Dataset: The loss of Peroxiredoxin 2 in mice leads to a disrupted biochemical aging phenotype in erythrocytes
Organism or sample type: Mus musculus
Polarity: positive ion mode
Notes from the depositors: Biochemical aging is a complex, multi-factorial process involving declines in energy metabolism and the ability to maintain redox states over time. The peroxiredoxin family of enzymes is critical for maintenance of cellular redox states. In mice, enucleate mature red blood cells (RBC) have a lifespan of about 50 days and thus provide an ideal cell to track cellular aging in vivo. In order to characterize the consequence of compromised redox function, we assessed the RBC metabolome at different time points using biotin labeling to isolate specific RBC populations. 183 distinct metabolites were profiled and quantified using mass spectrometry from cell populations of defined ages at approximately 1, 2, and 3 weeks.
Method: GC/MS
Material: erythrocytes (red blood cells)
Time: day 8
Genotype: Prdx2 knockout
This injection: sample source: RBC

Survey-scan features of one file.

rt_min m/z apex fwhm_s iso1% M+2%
3.03 128.3 6.1e5 1 - -
3.03 145.4 1.7e6 2 - -
3.05 221.1 9.8e7 1 22 11
3.05 205.1 7.5e6 1 19 21
3.05 219.4 2.8e6 1 - -
3.05 95.1 1.0e6 1 - -
3.05 220.1 1.7e6 1 - -
3.05 204.4 3.5e5 2 - -
3.05 186.6 7.4e5 2 - -
3.07 186.0 2.9e5 1 - -
3.08 99.4 4.4e5 2 - -
3.10 191.4 1.6e6 2 - -
3.11 144.1 1.5e6 1 15 -
3.11 130.1 4.6e6 1 - -
3.11 129.2 5.6e5 1 - -
3.13 244.2 3.2e5 1 15 9
3.14 151.1 8.8e5 1 - -
3.17 72.2 3.0e6 2 - -
3.17 147.1 9.1e6 1 17 7
3.17 153.0 5.1e6 1 19 -
3.17 155.0 1.7e6 1 14 -
3.17 66.0 9.2e5 1 - -
3.17 131.1 8.2e5 1 - -
3.17 181.1 7.3e5 1 - -
3.17 145.8 6.0e5 1 - -
3.17 152.1 4.2e5 1 - -
3.17 117.1 4.1e5 1 16 -
3.17 93.0 3.5e5 1 12 28
3.17 137.0 2.9e5 1 - -
3.17 151.3 2.8e5 1 - -
3.17 182.1 2.8e5 1 - -
3.17 52.2 2.8e5 1 - -
3.18 187.5 8.0e5 1 - -
3.20 116.0 3.8e5 2 - -
3.25 191.4 3.2e5 3 - -
3.26 71.8 5.0e5 3 - -
3.27 149.1 1.2e6 1 16 9
3.27 133.0 4.3e5 1 - -
3.27 191.1 4.3e5 3 - -
3.29 56.1 1.1e6 1 - -
3.29 69.0 6.4e5 2 - -
3.29 144.2 5.9e5 1 19 27
3.30 89.1 6.2e5 2 13 6
3.35 143.1 4.8e5 1 - -
3.36 145.2 4.3e5 1 - -
3.37 147.1 1.1e7 1 17 8
3.37 146.1 1.5e6 1 - -
3.37 203.2 9.0e5 1 - -
3.37 66.1 7.7e5 1 - -
3.37 114.1 6.7e5 1 - -
3.37 131.0 6.3e5 1 9 -
3.37 204.2 3.1e5 1 - -
3.39 58.1 8.9e6 1 - -
3.39 101.1 7.5e6 1 - -
3.39 86.1 3.3e6 1 - -
3.39 56.1 7.7e5 2 - -
3.39 85.2 5.8e5 1 - -
3.39 57.1 5.8e5 2 - -
3.40 157.3 5.4e5 2 - -
3.40 73.0 3.1e7 1 12 25
3.40 70.1 2.1e7 1 8 20
3.40 144.1 1.3e7 1 12 5
3.40 159.1 8.9e6 1 16 5
3.40 116.1 5.8e6 1 10 3
3.40 102.1 4.9e6 1 14 3
3.40 158.2 3.6e6 1 - -
3.40 69.1 3.1e6 2 - -
3.40 59.1 2.0e6 2 - -
3.40 100.1 1.4e6 2 - -
3.40 143.0 1.2e6 2 - -
3.40 68.2 1.2e6 1 - -
3.40 142.1 6.5e5 2 - -
3.40 55.1 5.9e5 2 - -
3.40 60.1 5.0e5 1 - -
3.40 61.1 4.7e5 1 - -
3.40 64.6 3.6e5 1 - -
3.40 54.1 3.3e5 2 - -
3.41 131.1 5.7e5 1 - -
3.41 115.1 5.3e5 2 - -
3.44 59.1 5.9e5 1 - -
3.44 130.1 5.2e6 1 13 4
3.44 158.1 9.5e5 1 - -
3.49 174.1 2.4e7 1 19 8
3.49 100.0 2.0e7 1 11 4
3.49 73.0 1.9e7 1 9 -
3.49 59.1 6.2e6 1 8 3
3.49 86.1 4.0e6 1 10 3
3.49 173.2 3.4e6 1 - -
3.49 130.0 2.3e6 1 - -
3.49 189.2 1.1e6 1 20 -
3.49 99.1 1.0e6 1 - -
3.49 117.1 9.5e5 1 - -
3.49 188.1 8.2e5 3 - -
3.49 131.1 8.0e5 1 - -
3.49 58.1 6.9e5 1 - -
3.49 116.1 6.2e5 1 - -
3.49 114.1 5.9e5 2 - -
3.49 79.6 5.2e5 1 - -
3.49 171.9 4.9e5 1 - -
3.49 85.1 4.1e5 3 - -
3.49 115.1 3.5e5 1 - -
3.49 158.2 3.3e5 1 - -
3.50 172.7 1.0e6 2 - -
3.50 129.2 3.9e5 2 - -
3.51 113.1 4.5e6 1 - -
3.51 70.1 2.1e6 1 - -
3.51 55.1 7.3e5 2 - -
3.51 112.0 6.8e5 1 - -
3.51 54.2 6.2e5 2 - -
3.51 56.1 1.4e7 1 - -
3.51 71.1 6.4e6 1 - -
3.51 54.1 7.0e5 2 - -
3.51 69.3 3.6e5 2 - -
3.51 68.2 3.0e5 1 - -
3.52 206.7 3.3e5 1 - -
3.53 163.0 1.3e6 1 12 8
3.54 171.1 4.1e6 1 19 -
3.54 170.0 3.7e5 1 - -
3.54 78.1 3.3e5 1 - -
3.55 157.0 1.5e6 1 - -
3.55 141.2 4.9e5 2 - -
3.55 73.0 1.0e8 1 8 3
3.55 144.1 8.3e7 1 13 4
3.55 158.1 3.0e7 1 14 4
3.55 59.1 1.1e7 1 8 4
3.55 102.1 5.5e6 1 9 3
3.55 143.0 5.1e6 1 - -
3.55 70.1 5.0e6 1 - -
3.55 100.1 4.7e6 1 - -
3.55 142.3 3.0e6 2 - -
3.55 58.1 2.4e6 1 - -
3.55 57.1 2.4e6 1 - -
3.55 86.1 2.3e6 1 - -
3.55 71.1 1.8e6 1 - -
3.55 98.1 1.8e6 1 - -
3.55 114.1 1.7e6 1 - -
3.55 156.2 1.5e6 1 - -
3.55 55.1 1.4e6 1 - -
3.55 84.1 1.2e6 1 - -
3.55 101.1 1.1e6 1 - -
3.55 64.6 1.0e6 1 - -
3.55 128.1 8.2e5 1 - -
3.55 173.2 8.0e5 2 14 -
3.55 99.1 7.8e5 1 - -
3.55 116.1 7.2e5 1 - -
3.55 69.1 6.1e5 2 - -
3.55 130.1 5.5e5 1 - -
3.55 115.1 5.1e5 1 - -
3.55 140.3 4.4e5 1 - -
3.55 85.1 4.0e5 1 - -
3.55 87.1 3.9e5 1 - -
3.55 54.1 3.9e5 2 - -
3.55 68.1 3.8e5 1 - -
3.55 140.9 3.5e5 2 - -
3.55 129.2 3.1e5 1 - -
3.56 71.8 2.3e6 1 - -
3.60 146.7 2.9e5 3 - -
3.65 72.0 5.9e6 1 - -
3.65 87.1 3.9e6 1 6 1
3.65 58.1 2.8e6 1 - -
3.65 55.1 3.4e5 2 - -
3.67 130.1 6.0e6 1 11 4
3.67 158.2 1.3e6 1 18 -
3.67 59.1 7.7e5 1 11 -
3.67 116.1 4.3e5 1 - -
3.69 281.1 2.2e6 1 24 14
3.71 71.9 7.1e5 2 - -
3.71 221.1 2.9e7 1 21 12
3.71 73.0 2.7e7 1 8 4
3.71 263.2 2.8e6 1 24 17
3.71 205.1 2.1e6 1 - -
3.71 133.0 2.1e6 1 18 9
3.71 147.1 1.5e6 1 - -
3.71 207.1 1.4e6 2 20 9
3.71 189.1 1.4e6 1 - -
3.71 175.1 1.3e6 1 - -
3.71 191.1 1.2e6 1 - -
3.71 262.1 8.1e5 1 - -
3.71 131.0 8.0e5 1 - -
3.71 59.1 7.0e5 1 - -
3.71 218.7 7.0e5 1 - -
3.71 174.2 6.4e5 1 - -
3.71 146.5 6.2e5 1 - -
3.71 206.1 5.5e5 1 - -
3.71 117.0 4.6e5 1 - -
3.71 115.1 4.3e5 1 - -
3.71 190.1 3.8e5 2 - -
3.71 176.1 3.7e5 1 - -
3.71 132.0 3.6e5 1 - -
3.71 102.9 3.5e5 1 - -
3.71 261.5 3.2e5 1 - -
3.71 148.1 3.0e5 1 - -
3.72 220.1 1.9e6 1 - -
3.72 219.3 7.3e5 1 - -
3.72 71.1 3.1e5 2 - -
3.79 72.4 4.6e5 3 - -
3.87 86.1 8.8e5 1 10 5
3.87 56.1 4.2e5 1 - -
3.88 58.1 4.3e6 1 5 1
3.88 72.1 1.5e6 1 - -
3.88 115.1 1.2e6 1 10 -
3.88 100.1 4.2e5 2 9 -
3.88 69.0 3.8e5 1 - -
3.88 57.2 3.3e5 1 - -
3.90 105.1 4.1e5 1 - -
3.91 120.1 3.2e5 1 8 -
3.95 75.0 9.0e5 2 - -
3.95 157.1 3.5e5 1 20 -
4.07 264.2 3.1e5 1 - -
4.08 147.1 1.2e7 1 17 9
4.08 174.0 2.6e6 1 22 9
4.08 262.2 2.5e6 1 - -
4.08 151.1 2.5e6 1 14 5
4.08 77.0 2.4e6 1 9 3
4.08 100.0 1.4e6 1 - -
4.08 266.2 9.8e5 1 31 14
4.08 72.0 9.8e5 1 - -
4.08 221.1 9.4e5 1 22 13
4.08 131.0 9.4e5 1 - -
4.08 263.2 7.8e5 1 - -
4.08 150.2 6.5e5 1 - -
4.08 59.1 4.5e5 1 - -
4.08 158.1 4.2e5 1 19 27
4.08 145.5 3.8e5 2 - -
4.08 133.0 3.5e5 1 14 -
4.08 144.9 3.3e5 1 - -
4.08 261.3 3.1e5 1 - -
4.08 117.0 3.1e5 1 - -
4.08 265.2 2.9e5 1 - -
4.08 73.0 1.8e7 1 7 6
4.08 168.1 5.2e5 1 19 23
4.08 76.2 4.0e5 2 - -
4.08 133.2 3.5e5 3 14 -
4.15 72.2 3.0e5 3 - -
4.15 207.1 9.8e5 2 - -
4.15 208.2 3.1e5 1 - -
4.21 86.1 9.5e5 1 11 -
4.33 174.1 1.9e6 1 14 5
4.34 130.1 1.8e6 1 - -
4.34 100.2 3.0e5 1 - -
4.36 73.0 3.5e7 1 9 11
4.36 147.1 2.8e7 1 14 8
4.36 117.0 1.9e7 1 11 4
4.36 191.1 4.8e6 1 23 8
4.36 190.2 3.7e6 1 - -
4.36 66.1 2.8e6 1 - -
4.36 116.2 2.5e6 1 - -
4.36 146.0 1.8e6 1 - -
4.36 133.1 1.6e6 1 17 8
4.36 71.8 1.5e6 1 - -
4.36 59.1 1.4e6 1 - -
4.36 219.1 1.1e6 1 24 12
4.36 131.0 1.0e6 1 - -
4.36 88.1 9.8e5 1 - -
4.36 58.1 7.9e5 1 - -
4.36 55.1 7.2e5 1 - -
4.36 132.3 6.2e5 1 - -
4.36 189.2 5.5e5 1 - -
4.36 101.0 5.1e5 1 - -
4.36 87.1 4.6e5 1 - -
4.36 71.1 3.8e5 1 - -
4.36 102.0 3.7e5 1 - -
4.36 67.0 3.6e5 1 - -
4.36 52.1 3.5e5 1 - -
4.36 61.1 3.5e5 1 10 -
4.36 57.1 3.4e5 1 - -
4.36 188.1 3.3e5 2 - -
4.36 70.1 2.8e5 3 - -
4.36 145.4 1.2e6 1 - -
4.36 115.1 6.2e5 1 - -
4.36 144.5 4.3e5 1 - -
4.42 221.2 5.7e5 1 - -
4.46 192.2 4.9e5 2 - -
4.46 73.0 4.6e6 1 9 -
4.46 103.0 5.5e5 1 14 10
4.47 188.2 3.1e5 3 - -
4.50 75.0 7.3e5 2 - -
4.50 160.1 3.1e5 1 17 -
4.62 146.7 3.0e5 2 - -
4.69 143.1 2.9e6 1 14 5
4.69 75.0 1.2e6 1 - -
4.69 188.2 6.8e5 2 17 -
4.70 70.1 5.6e5 1 - -
4.70 59.1 3.8e5 1 - -
4.70 203.2 3.7e5 1 - -
4.70 101.1 2.8e5 1 - -
4.72 120.1 1.4e6 1 12 6
4.72 255.2 5.0e5 1 21 6
4.73 86.1 5.5e7 1 5 -
4.73 73.0 2.1e7 1 9 7
4.73 198.1 7.2e6 1 11 5
4.73 77.0 6.6e6 1 11 5
4.73 85.1 6.5e6 1 - -
4.73 58.1 4.3e6 1 - -
4.73 56.1 3.9e6 1 - -
4.73 72.1 3.7e6 1 - -
4.73 57.1 2.6e6 1 - -
4.73 70.1 2.2e6 1 - -
4.73 127.1 1.6e6 1 10 10
4.73 69.1 1.1e6 1 - -
4.73 71.2 1.1e6 1 - -
4.73 130.1 9.6e5 1 - -
4.73 170.1 8.0e5 1 14 7
4.73 59.1 6.6e5 1 - -
4.73 55.1 5.8e5 1 - -
4.73 254.8 5.3e5 1 - -
4.73 113.1 4.0e5 1 - -
4.73 54.1 3.5e5 1 - -
4.73 196.5 3.2e5 1 - -
4.73 63.0 3.1e5 1 - -
4.73 76.1 8.5e5 1 - -
4.73 84.2 5.8e5 2 - -
4.75 116.1 7.6e6 1 12 4
4.75 147.1 1.9e6 1 17 -
4.75 115.0 5.2e5 1 - -
4.75 190.2 3.9e5 1 - -
4.77 170.3 3.9e5 1 20 -
4.78 170.0 3.8e5 1 21 -
4.85 75.0 1.4e6 1 - -
4.85 82.1 1.2e6 1 - -
4.85 67.1 9.3e5 1 9 -
4.85 55.1 8.0e5 1 - -
4.85 81.2 5.9e5 1 - -
4.85 70.1 3.5e5 1 - -
4.85 54.1 2.8e5 1 - -
4.86 83.1 4.9e5 1 - -
4.86 59.1 4.1e5 1 10 -
4.86 91.1 3.0e5 1 11 -
4.86 76.1 2.8e5 1 - -
4.88 188.1 4.5e5 1 13 -
4.88 70.1 3.3e5 1 - -
4.89 143.1 1.8e6 1 11 6
4.89 72.2 7.2e5 2 - -
4.92 102.1 2.7e6 1 12 3
4.92 73.0 3.4e6 2 10 -
4.92 147.1 1.5e6 1 19 8
5.01 188.1 5.9e5 1 16 -
5.01 130.1 5.6e5 1 - -
5.01 72.2 5.4e5 2 - -
5.01 174.2 4.1e5 1 17 9
5.08 158.1 7.6e5 1 - -
5.08 116.1 3.0e5 1 - -
5.10 147.1 1.1e6 2 15 7
5.11 72.2 3.6e5 1 - -
5.13 191.2 5.2e5 1 - -
5.21 72.3 3.9e5 2 - -
5.31 281.1 3.8e5 1 - -
5.31 147.1 1.0e6 2 - -
5.32 91.1 3.8e6 1 - -
5.32 92.1 2.1e6 1 9 2
5.32 148.2 1.2e6 1 - -
5.32 77.0 5.8e5 1 - -
5.32 78.1 3.2e5 1 - -
5.32 105.1 2.8e5 1 - -
5.32 65.1 3.1e5 1 - -
5.32 90.0 3.1e5 2 - -
5.37 72.4 4.2e5 1 - -
5.38 188.2 3.4e5 2 - -
5.42 73.1 4.4e6 1 13 13
5.42 147.1 1.4e6 1 - -
5.42 221.1 1.3e6 1 - -
5.42 248.1 5.5e5 1 23 21
5.42 146.3 5.2e5 1 - -
5.42 222.2 4.6e5 1 - -
5.42 261.2 4.3e5 1 - -
5.42 336.2 3.9e5 1 34 15
5.42 151.1 3.7e5 1 12 11
5.42 148.1 3.1e5 1 - -
5.42 72.2 8.2e5 1 - -
5.42 225.2 5.1e5 1 26 8
5.45 71.1 5.9e5 2 - -
5.45 99.1 3.8e5 2 - -
5.45 56.1 6.2e5 2 - -
5.45 70.1 4.5e5 2 - -
5.46 126.1 1.3e6 2 - -
5.46 84.1 3.9e5 2 - -
5.56 221.1 2.1e6 1 23 16
5.56 225.1 9.6e5 1 27 16
5.56 248.0 6.5e5 1 17 9
5.56 224.3 3.7e5 1 - -
5.56 220.3 3.6e5 1 - -
5.56 73.1 3.7e6 1 10 -
5.56 72.1 4.2e5 2 - -
5.63 72.3 8.9e5 1 - -
5.63 221.2 2.9e5 2 26 19
5.63 73.0 6.5e6 1 8 8
5.63 147.1 3.0e6 1 19 9
5.63 192.1 8.4e5 1 - -
5.63 151.1 7.7e5 1 - -
5.63 174.0 6.6e5 1 22 14
5.63 77.0 6.6e5 2 11 6
5.63 103.0 5.9e5 1 - -
5.63 71.4 3.4e5 1 - -
5.63 146.3 2.9e5 2 - -
5.70 100.1 9.1e5 1 12 -
5.75 130.1 2.9e5 1 - -
5.75 72.3 3.2e5 2 - -
5.79 211.1 4.0e5 1 26 7
5.81 174.2 5.2e5 1 - -
5.99 189.2 5.8e5 2 19 22
